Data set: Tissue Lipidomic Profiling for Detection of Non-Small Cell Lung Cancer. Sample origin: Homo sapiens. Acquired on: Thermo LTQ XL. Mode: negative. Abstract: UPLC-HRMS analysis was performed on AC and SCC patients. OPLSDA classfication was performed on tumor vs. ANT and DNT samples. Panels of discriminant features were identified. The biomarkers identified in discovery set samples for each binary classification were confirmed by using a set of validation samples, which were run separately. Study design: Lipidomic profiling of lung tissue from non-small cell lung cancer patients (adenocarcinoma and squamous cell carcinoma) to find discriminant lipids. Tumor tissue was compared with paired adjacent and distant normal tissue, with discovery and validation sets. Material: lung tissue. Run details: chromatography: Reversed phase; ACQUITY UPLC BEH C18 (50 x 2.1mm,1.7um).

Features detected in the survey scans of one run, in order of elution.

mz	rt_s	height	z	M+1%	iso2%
302.953	992	5.2e4	-	-	-
229.915	992	5.2e4	-	-	-
131.035	993	8.8e4	-	-	-
139.050	993	5.5e4	-	-	-
113.017	993	5.0e4	-	-	-
188.887	995	8.8e4	-	-	-
648.915	995	6.2e4	-	-	-
139.006	996	3.1e5	-	-	-
104.024	996	5.8e4	-	-	-
168.988	996	4.8e4	-	-	-
297.244	997	6.2e4	-	-	-
411.126	997	6.0e4	-	-	-
201.112	997	5.0e4	-	-	-
143.035	998	8.5e4	-	-	-
220.877	998	5.4e4	-	-	-
146.897	999	6.1e4	-	-	-
295.082	999	5.3e4	-	-	-
529.034	999	4.8e4	-	-	-
185.968	999	4.7e4	-	-	-
144.922	999	4.6e4	-	-	-
181.079	1000	1.7e5	-	-	-
147.030	1000	5.3e4	-	-	-
139.003	1000	4.8e4	-	-	-
185.081	1002	5.6e4	-	-	-
161.885	1005	8.1e4	-	-	-
341.087	1005	7.5e4	-	-	-
115.039	1005	5.0e4	-	-	-
171.102	1005	4.8e4	-	-	-
721.201	1006	6.4e4	-	-	-
131.035	1007	9.2e4	-	-	-
177.030	1007	5.6e4	-	-	-
175.050	1007	4.7e4	-	-	-
245.071	1007	4.7e4	-	-	-
144.922	1009	6.8e4	-	-	-
340.130	1009	5.0e4	-	-	-
352.708	1010	6.2e4	-	-	-
154.013	1010	5.9e4	-	-	-
117.927	1010	5.3e4	-	-	-
198.839	1011	6.0e4	-	-	-
209.849	1011	5.5e4	-	-	-
145.051	1013	1.1e5	-	-	-
186.887	1013	5.0e4	-	-	-
117.918	1014	5.6e4	-	-	-
529.034	1014	5.3e4	-	-	-
405.081	1014	4.8e4	-	-	-
131.035	1016	9.3e4	-	-	-
305.952	1016	6.3e4	-	-	-
181.078	1017	1.7e5	-	-	-
112.988	1017	1.0e5	-	-	-
219.052	1017	6.0e4	-	-	-
149.993	1018	5.8e4	-	-	-
221.046	1019	5.0e4	-	-	-
117.927	1020	5.1e4	-	-	-
359.955	1020	5.1e4	-	-	-
189.888	1020	4.9e4	-	-	-
146.897	1020	4.8e4	-	-	-
189.041	1021	5.1e4	-	-	-
528.085	1023	5.4e4	-	-	-
507.112	1023	5.0e4	-	-	-
248.058	1023	4.9e4	-	-	-
125.023	1023	4.8e4	-	-	-
289.056	1024	5.0e4	-	-	-
174.828	1025	1.4e5	-	-	-
278.040	1025	6.6e4	-	-	-
311.169	1025	5.7e4	-	-	-
143.070	1025	5.1e4	-	-	-
112.003	1026	5.3e4	-	-	-
192.890	1027	7.0e4	-	-	-
150.030	1027	5.8e4	-	-	-
160.973	1027	5.7e4	-	-	-
140.034	1027	5.6e4	-	-	-
545.071	1028	5.7e4	-	-	-
478.087	1028	5.5e4	-	-	-
139.006	1030	3.0e5	-	-	-
210.848	1030	5.6e4	-	-	-
139.050	1030	5.4e4	-	-	-
576.100	1030	4.8e4	-	-	-
246.852	1031	5.6e4	-	-	-
150.889	1032	5.4e4	-	-	-
112.998	1032	5.2e4	-	-	-
204.030	1033	5.8e4	-	-	-
467.055	1033	5.8e4	-	-	-
112.980	1034	1.3e5	-	-	-
184.863	1034	5.4e4	-	-	-
425.142	1034	5.3e4	-	-	-
112.988	1035	1.1e5	-	-	-
104.024	1035	6.1e4	-	-	-
150.019	1035	5.2e4	-	-	-
125.023	1035	4.7e4	-	-	-
219.052	1037	5.2e4	-	-	-
174.828	1038	1.3e5	-	-	-
158.977	1038	6.2e4	-	-	-
181.062	1039	1.5e5	-	-	-
307.952	1039	4.9e4	-	-	-
409.084	1039	4.8e4	-	-	-
235.926	1039	4.6e4	-	-	-
191.018	1039	4.6e4	-	-	-
118.003	1040	8.0e4	-	-	-
483.097	1040	6.0e4	-	-	-
752.216	1040	6.0e4	-	-	-
